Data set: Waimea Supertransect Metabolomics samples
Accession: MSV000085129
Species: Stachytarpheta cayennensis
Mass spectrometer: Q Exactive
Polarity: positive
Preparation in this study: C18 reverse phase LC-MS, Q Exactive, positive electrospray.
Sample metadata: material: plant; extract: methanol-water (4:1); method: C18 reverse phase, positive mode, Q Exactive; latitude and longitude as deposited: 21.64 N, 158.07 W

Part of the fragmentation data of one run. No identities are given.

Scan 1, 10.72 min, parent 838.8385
226.9516 999
158.9641 420
90.9772 275
362.9264 196
430.9142 162
294.9381 61

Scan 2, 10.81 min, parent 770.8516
226.9516 999
158.9641 474
90.9772 377
362.9263 186
430.9131 85
294.9384 49

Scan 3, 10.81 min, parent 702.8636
226.9515 999
158.9641 478
90.9772 389
362.9261 188

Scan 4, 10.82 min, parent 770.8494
226.9516 999
158.9641 549
90.9772 390
362.9263 184
430.9140 104

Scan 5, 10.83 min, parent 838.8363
226.9515 999
158.9641 439
90.9772 283
362.9264 235
430.9139 165

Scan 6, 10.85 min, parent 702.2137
355.0699 999
285.0096 670
299.0616 639
359.0284 628
223.0636 409
91.0579 408
225.0429 300
429.0888 294
371.1013 243
167.0555 176
149.0449 173
281.0509 123
268.9784 121
341.0176 114

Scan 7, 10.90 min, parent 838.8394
226.9516 999
158.9641 470
90.9772 275
362.9261 229
430.9136 171

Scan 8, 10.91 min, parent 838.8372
226.9516 999
158.9642 440
90.9772 291
362.9261 215
430.9137 190

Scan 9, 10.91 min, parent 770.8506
226.9516 999
158.9641 491
90.9772 354
362.9268 198
430.9142 96

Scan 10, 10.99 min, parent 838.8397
226.9516 999
158.9643 429
90.9772 249
362.9267 188
430.9146 138

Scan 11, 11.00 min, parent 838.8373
226.9514 999
158.9640 431
90.9772 330
362.9265 232
430.9138 181
294.9380 48

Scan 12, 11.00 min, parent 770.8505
226.9515 999
158.9641 486
90.9772 371
362.9266 183
430.9134 79

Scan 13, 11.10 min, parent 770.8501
226.9516 999
158.9642 500
90.9771 372
362.9267 192
430.9153 106

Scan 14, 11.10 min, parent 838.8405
226.9515 999
158.9641 502
90.9772 324
362.9256 282
430.9149 165
294.9410 45

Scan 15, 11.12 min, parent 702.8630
226.9515 999
158.9642 499
90.9772 411
362.9263 163
294.9392 51
430.9129 40

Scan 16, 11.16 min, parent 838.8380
226.9515 999
158.9641 404
90.9771 282
362.9266 177
430.9129 176
226.9289 48
294.9395 47

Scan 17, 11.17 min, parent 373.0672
305.0796 999
125.9361 872
241.1173 145
90.9772 67
195.9703 53

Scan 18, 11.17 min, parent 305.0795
125.9360 999
305.0800 211
241.1174 127
91.0549 51

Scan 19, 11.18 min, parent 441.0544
305.0794 999
125.9360 597
90.9771 107
241.1176 105

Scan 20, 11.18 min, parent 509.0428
305.0794 999
125.9360 311
373.0669 198
90.9772 155
241.1179 76
158.9644 52

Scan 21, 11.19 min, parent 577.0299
305.0793 999
125.9360 334
90.9772 332
373.0665 195
158.9639 167
226.9516 73
241.1166 65
441.0539 57

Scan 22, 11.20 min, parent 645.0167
305.0794 999
373.0664 301
441.0543 274
90.9772 265
226.9512 194
125.9360 182
158.9642 144
241.1176 62

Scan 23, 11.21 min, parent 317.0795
125.9361 999
317.0797 171
253.1182 116
91.9521 64
80.9485 57
206.2592 48
99.1287 47
117.8869 45
82.0791 41

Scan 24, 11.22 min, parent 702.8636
226.9515 999
158.9642 473
90.9772 386
362.9264 156
430.9146 50

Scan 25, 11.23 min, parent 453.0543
317.0793 999
125.9360 757
253.1175 185
90.9772 144

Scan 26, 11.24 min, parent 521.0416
317.0793 999
125.9359 428
385.0665 221
90.9771 184
253.1174 145
158.9645 69

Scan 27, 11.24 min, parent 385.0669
125.9361 999
317.0793 818
253.1176 245

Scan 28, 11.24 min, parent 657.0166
317.0793 999
453.0551 315
125.9360 294
90.9772 290
385.0664 285
226.9517 202
158.9639 159
253.1165 104

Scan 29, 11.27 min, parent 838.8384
226.9515 999
158.9642 477
90.9772 328
362.9258 207
430.9162 121
294.9385 48

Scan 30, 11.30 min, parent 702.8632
226.9514 999
158.9641 500
90.9771 390
362.9258 159
294.9387 43

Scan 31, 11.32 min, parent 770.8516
226.9515 999
158.9642 445
90.9772 357
362.9262 174
430.9152 82

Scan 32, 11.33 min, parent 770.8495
226.9515 999
158.9641 454
90.9772 341
362.9265 187
430.9142 92
294.9392 42

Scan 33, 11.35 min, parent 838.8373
226.9515 999
158.9641 477
90.9772 343
362.9264 238
430.9133 199

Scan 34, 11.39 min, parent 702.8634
226.9515 999
158.9641 523
90.9772 422
362.9264 164
430.9135 46
294.9387 46

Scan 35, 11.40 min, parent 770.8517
226.9516 999
158.9642 458
90.9772 342
362.9260 203
430.9146 102

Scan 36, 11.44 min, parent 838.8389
226.9516 999
158.9642 454
90.9772 289
362.9261 219
430.9140 163
294.9383 41

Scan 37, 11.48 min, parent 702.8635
226.9516 999
158.9642 519
90.9772 391
362.9265 150
430.9146 43

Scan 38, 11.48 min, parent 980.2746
299.0619 999
359.0284 647
355.0697 423
91.0579 400
239.0945 362
167.0551 359
225.0429 359
285.0100 294
149.0451 271
221.0854 271
281.0526 205
344.9781 187
415.0374 165
429.0898 115

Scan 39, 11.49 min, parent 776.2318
355.0700 999
299.0617 809
285.0098 639
359.0284 566
91.0580 491
223.0638 304
225.0431 271
371.1016 252
429.0892 232
149.0450 185
167.0554 180
281.0511 167
268.9786 138
341.0172 84

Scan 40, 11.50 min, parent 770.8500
226.9515 999
158.9641 442
90.9772 360
362.9264 203
430.9144 68

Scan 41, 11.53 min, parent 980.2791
299.0621 999
359.0292 528
239.0947 460
225.0427 435
167.0553 392
91.0580 350
355.0712 315
149.0448 284
285.0093 245
221.0849 224
281.0515 196
429.0896 192
344.9761 141
283.0291 114

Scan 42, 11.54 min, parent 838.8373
226.9516 999
158.9642 462
90.9772 273
362.9263 226
430.9138 172
294.9393 40

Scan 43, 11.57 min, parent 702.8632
226.9516 999
158.9642 532
90.9772 411
362.9264 166
430.9142 44

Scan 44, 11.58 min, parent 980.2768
299.0617 999
359.0278 531
91.0580 526
355.0698 466
225.0425 459
239.0950 455
167.0557 420
149.0452 297
429.0882 261
221.0840 225
285.0103 202
281.0517 179
344.9768 176
295.1022 100

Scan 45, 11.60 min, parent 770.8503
226.9516 999
158.9641 480
90.9772 387
362.9262 184
430.9146 96

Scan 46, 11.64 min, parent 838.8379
226.9515 999
158.9641 450
90.9772 319
362.9265 244
430.9143 156

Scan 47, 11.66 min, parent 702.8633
226.9515 999
158.9641 512
90.9772 393
362.9262 151
294.9388 42

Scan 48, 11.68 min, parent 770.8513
226.9516 999
158.9642 498
90.9772 388
362.9262 191
430.9144 94
294.9384 42

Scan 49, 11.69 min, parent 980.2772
299.0618 999
239.0947 542
359.0290 474
149.0448 378
225.0427 377
355.0703 365
167.0552 365
91.0578 327
221.0845 273
429.0890 270
285.0091 267
415.0377 138
281.0510 124
227.0224 122

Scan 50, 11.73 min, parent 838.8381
226.9516 999
158.9642 441
90.9772 288
362.9265 228
430.9137 198
294.9392 40

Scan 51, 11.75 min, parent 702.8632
226.9515 999
158.9641 514
90.9772 405
362.9261 167
294.9384 53
430.9142 45

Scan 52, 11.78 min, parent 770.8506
226.9515 999
158.9641 451
90.9772 365
362.9264 184
430.9132 82
294.9386 44

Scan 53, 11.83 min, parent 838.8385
226.9515 999
158.9641 472
90.9772 303
362.9264 206
430.9134 169

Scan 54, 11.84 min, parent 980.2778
299.0616 999
359.0288 572
239.0947 488
91.0579 454
225.0428 326
167.0556 320
355.0688 320
221.0842 246
149.0448 235
429.0884 222
285.0101 202
281.0515 177
227.0233 134
344.9761 113

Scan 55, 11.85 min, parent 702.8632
226.9515 999
158.9642 487
90.9772 391
362.9263 167
294.9388 45

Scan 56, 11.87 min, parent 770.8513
226.9515 999
158.9641 504
90.9772 366
362.9261 204
430.9129 87
294.9390 44

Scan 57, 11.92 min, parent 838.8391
226.9516 999
158.9642 486
90.9772 297
362.9266 225
430.9133 160
294.9393 52

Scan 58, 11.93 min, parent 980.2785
299.0621 999
359.0288 555
239.0952 463
225.0430 417
91.0580 399
355.0688 362
167.0556 354
221.0848 260
429.0864 256
285.0097 254
149.0449 244
281.0516 182
344.9769 107
415.0341 96

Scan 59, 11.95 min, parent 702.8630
226.9516 999
158.9642 515
90.9772 425
362.9263 174
294.9387 42
430.9134 41

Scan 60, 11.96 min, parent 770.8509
226.9515 999
158.9641 472
90.9772 345
362.9265 175
430.9130 89
294.9393 42

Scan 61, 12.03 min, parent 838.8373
226.9514 999
158.9641 436
90.9772 287
362.9262 238
430.9131 160

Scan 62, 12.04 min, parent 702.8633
226.9515 999
158.9641 510
90.9772 375
362.9263 171
294.9385 50
430.9138 41

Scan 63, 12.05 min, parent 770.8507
226.9516 999
158.9642 496
90.9772 343
362.9264 179
430.9141 90

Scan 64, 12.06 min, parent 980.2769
299.0618 999
239.0955 485
359.0289 439
225.0424 412
355.0700 406
91.0580 319
221.0847 277
149.0453 268
167.0554 255
285.0086 245
429.0891 209
281.0518 196
344.9770 156
415.0376 115

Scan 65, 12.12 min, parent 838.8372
226.9516 999
158.9642 462
90.9772 294
362.9264 213
430.9136 149

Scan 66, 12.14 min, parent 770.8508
226.9515 999
158.9641 437
90.9772 346
362.9264 183
430.9133 85

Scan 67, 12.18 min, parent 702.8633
226.9516 999
158.9641 493
90.9772 404
362.9263 159
294.9387 42

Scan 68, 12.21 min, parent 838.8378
226.9516 999
158.9642 467
90.9772 319
362.9265 213
430.9135 163

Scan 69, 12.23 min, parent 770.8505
226.9515 999
158.9641 488
90.9772 351
362.9264 177
430.9143 88

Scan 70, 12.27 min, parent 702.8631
226.9516 999
158.9642 483
90.9772 398
362.9264 171
294.9389 46
430.9141 44

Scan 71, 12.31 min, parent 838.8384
226.9516 999
158.9642 453
90.9772 325
362.9266 224
430.9140 153
294.9391 44

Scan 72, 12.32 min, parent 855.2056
855.2048 999
226.9515 889
158.9645 435
90.9771 330
243.9424 236
447.9050 180
362.9288 106
107.9672 98
175.9548 88
478.2839 82
329.3628 76
379.9161 72
634.5513 70
720.3338 68

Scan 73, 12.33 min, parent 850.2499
355.0705 999
299.0615 528
359.0283 469
285.0096 460
91.0579 414
429.0898 244
371.1017 220
167.0557 189
149.0454 176
225.0434 147
281.0513 136
223.0640 123
268.9789 91
220.9525 71

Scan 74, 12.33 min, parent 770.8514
226.9515 999
158.9642 532
90.9772 402
362.9264 184
430.9139 86
294.9391 44

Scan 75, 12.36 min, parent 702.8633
226.9515 999
158.9641 511
90.9772 426
362.9263 168
294.9386 45

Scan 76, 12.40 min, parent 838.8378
226.9516 999
158.9642 450
90.9772 308
362.9263 214
430.9139 159

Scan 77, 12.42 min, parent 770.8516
226.9516 999
158.9641 453
90.9772 354
362.9264 186
430.9137 86
294.9393 42

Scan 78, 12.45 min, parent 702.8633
226.9516 999
158.9642 512
90.9772 392
362.9265 185
294.9391 46
430.9130 44

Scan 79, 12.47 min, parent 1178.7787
226.9515 999
158.9641 386
362.9258 213
90.9772 212
430.9167 159
630.3217 42
467.2388 42

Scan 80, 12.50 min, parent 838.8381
226.9515 999
158.9641 460
90.9772 323
362.9261 232
430.9140 173
294.9384 54

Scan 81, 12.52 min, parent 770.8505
226.9515 999
158.9641 495
90.9772 372
362.9263 173
430.9138 87

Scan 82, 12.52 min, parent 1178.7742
226.9514 999
158.9639 417
90.9771 284
362.9276 227
430.9154 142
226.9726 72
859.4944 50
560.7247 43
584.1420 41
79.9785 41

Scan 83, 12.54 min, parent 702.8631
226.9516 999
158.9642 527
90.9772 415
362.9265 174
430.9137 48
294.9385 44

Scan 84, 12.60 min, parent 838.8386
226.9516 999
158.9642 435
90.9772 292
362.9266 207
430.9140 165
294.9391 51

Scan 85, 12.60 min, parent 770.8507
226.9516 999
158.9642 486
90.9772 375
362.9265 183
430.9143 77
294.9388 42

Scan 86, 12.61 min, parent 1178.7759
226.9517 999
158.9643 309
90.9773 261
362.9261 189
430.9142 185
498.9005 61
294.9385 45

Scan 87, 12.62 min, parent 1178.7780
226.9516 999
158.9643 346
90.9771 265
362.9258 188
430.9134 113
498.9001 60

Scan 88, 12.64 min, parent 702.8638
226.9516 999
158.9642 502
90.9772 371
362.9264 168
294.9387 45
430.9142 41

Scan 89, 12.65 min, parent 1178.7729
226.9517 999
158.9642 444
90.9772 236
362.9266 154
430.9163 151
294.9384 58
498.8997 53
566.8951 40

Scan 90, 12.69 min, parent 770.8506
226.9516 999
158.9642 445
90.9772 343
362.9262 190
430.9139 95

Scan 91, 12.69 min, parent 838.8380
226.9516 999
158.9642 461
90.9772 286
362.9264 219
430.9139 170
294.9390 45
